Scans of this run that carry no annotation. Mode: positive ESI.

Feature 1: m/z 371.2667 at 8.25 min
intense [over 20%] | 369.299,369.221,324.805,268.271,260.077,212.875,147.064
moderate [5 to 20%] | 288.201,128.116

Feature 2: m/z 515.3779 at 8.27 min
intense [over 20%] | 497.397,372.284,371.279,194.979,127.113,99.133
moderate [5 to 20%] | 498.377,368.279,344.767,343.317,312.921,148.073,99.117
faint [up to 5%] | 351.825,312.842

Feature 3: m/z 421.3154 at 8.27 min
intense [over 20%] | 401.338,400.935,383.372,383.333,367.358,365.318,356.328,346.788,289.248,175.968,171.143
moderate [5 to 20%] | 303.257

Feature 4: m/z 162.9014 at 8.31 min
intense [over 20%] | 162.905,150.956,145.076,132.968
moderate [5 to 20%] | 130.100,121.074,115.968,108.053

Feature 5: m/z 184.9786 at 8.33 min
intense [over 20%] | 179.975,161.968,143.966,132.963
moderate [5 to 20%] | 125.046

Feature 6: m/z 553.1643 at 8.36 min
intense [over 20%] | 414.274,413.263
moderate [5 to 20%] | 551.643,527.875,507.297,496.296,423.395,415.276,414.407,347.281,320.906,282.141,260.989,254.985,215.989,173.152,171.002,162.065

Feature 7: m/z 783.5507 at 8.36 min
intense [over 20%] | 413.270,394.298,393.295
moderate [5 to 20%] | 777.471,765.624,755.025,718.695,672.539,533.371,414.269,395.299,391.319,390.787,377.225,329.849,226.961,156.100,115.074

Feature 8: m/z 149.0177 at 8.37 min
intense [over 20%] | 121.054,121.027

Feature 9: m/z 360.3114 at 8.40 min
intense [over 20%] | 358.186,331.877,324.805,308.215,242.850,184.891

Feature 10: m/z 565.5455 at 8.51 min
intense [over 20%] | 479.983,445.274,327.336,326.922,310.308,283.287,282.278,281.293,197.129
moderate [5 to 20%] | 388.945,382.776,328.350,300.869,298.086,284.818,267.159,180.996,170.055

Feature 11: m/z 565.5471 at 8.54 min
intense [over 20%] | 327.340,311.317,310.314,299.305,282.281
moderate [5 to 20%] | 471.913,404.750,365.353,349.954,313.312,309.329,307.317,304.989,297.263,283.276,281.282,184.887,147.080

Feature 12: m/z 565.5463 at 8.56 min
intense [over 20%] | 310.312,309.327,282.277
moderate [5 to 20%] | 562.390,464.731,462.270,453.754,397.805,328.336,312.313,311.311,309.169,303.828,300.304,285.823,284.286,283.283,281.299

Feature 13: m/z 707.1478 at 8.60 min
intense [over 20%] | 705.455,704.221,615.703,588.422,447.128,445.118,431.087,373.098,371.102,368.777,360.044,358.081,299.061,285.005,233.176,227.206,174.014,117.095

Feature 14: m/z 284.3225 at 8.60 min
intense [over 20%] | 269.788,242.874,240.913,198.066
moderate [5 to 20%] | 229.120,123.952

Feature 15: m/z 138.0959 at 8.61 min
intense [over 20%] | 112.441

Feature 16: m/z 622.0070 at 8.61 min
intense [over 20%] | 547.371,540.990,540.006,498.998,477.976,413.973,393.969,364.759,337.978,311.930,270.919,265.943,254.122,253.977,251.186,227.206,190.897,140.068

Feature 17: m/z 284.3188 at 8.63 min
intense [over 20%] | 279.910,253.234,240.920,240.881,224.078,220.870,209.117,192.873,146.936,123.115,98.101
moderate [5 to 20%] | 262.888

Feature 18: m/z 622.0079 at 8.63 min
intense [over 20%] | 620.422,558.006,540.010,537.820,455.995,333.947,311.948,292.931,285.823,274.930,269.964,259.118,209.084,206.961,190.901,173.084,153.056,117.091

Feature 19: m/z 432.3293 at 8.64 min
intense [over 20%] | 396.990,330.296,234.994,190.917,184.887
moderate [5 to 20%] | 294.926,203.029

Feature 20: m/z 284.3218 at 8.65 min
intense [over 20%] | 263.886,261.905,249.114,246.906,235.077,231.898,216.924,194.865,185.042,121.031

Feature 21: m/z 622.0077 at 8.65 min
intense [over 20%] | 619.444,579.525,576.519,567.413,540.006,476.999,475.995,468.730,456.199,416.972,413.982,393.970,349.961,308.939,294.892,286.928,284.817,93.065

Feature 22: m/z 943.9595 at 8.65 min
intense [over 20%] | 937.138,915.968,868.428,860.054,859.568,804.602,797.476,724.937,624.715,553.436,537.462,422.785,368.957,324.841,317.871,302.886,199.177,185.092

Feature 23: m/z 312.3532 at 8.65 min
intense [over 20%] | 310.336,242.857,204.147,190.084

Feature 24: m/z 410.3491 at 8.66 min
intense [over 20%] | 130.048
moderate [5 to 20%] | 173.007,148.059,131.084,131.051,84.043
faint [up to 5%] | 259.061,251.020,240.889,217.929,184.210

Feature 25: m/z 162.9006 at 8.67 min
intense [over 20%] | 135.968,132.962,128.967,109.075

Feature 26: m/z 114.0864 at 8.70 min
intense [over 20%] | 85.314

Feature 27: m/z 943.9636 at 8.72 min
intense [over 20%] | 941.627,941.359,941.163,940.849,865.967,787.548,774.900,740.768,661.642,587.566,546.633,454.707,452.885,446.043,360.906,354.798,175.136,174.059

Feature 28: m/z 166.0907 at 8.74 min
intense [over 20%] | 149.074,148.083,124.085,123.090
moderate [5 to 20%] | 112.044

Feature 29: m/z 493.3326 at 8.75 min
intense [over 20%] | 349.235,328.258,327.253,127.112
moderate [5 to 20%] | 486.566,467.963,413.317,349.203,329.256,327.307,113.058,103.073,99.114
faint [up to 5%] | 328.143,211.007

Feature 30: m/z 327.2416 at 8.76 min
intense [over 20%] | 327.246,260.822,234.893,212.882,209.127
moderate [5 to 20%] | 325.273,325.184,280.919,233.897,220.862,215.056,190.897

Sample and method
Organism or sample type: Homo sapiens
Instrument: maXis
Clinical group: healthy
Material: facial skin swab
Extract: ethanol-water 1:1
Method: C18 reverse phase, ESI positive, maXis
Study: Shiseido skin samples
Keywords: skin, beauty products
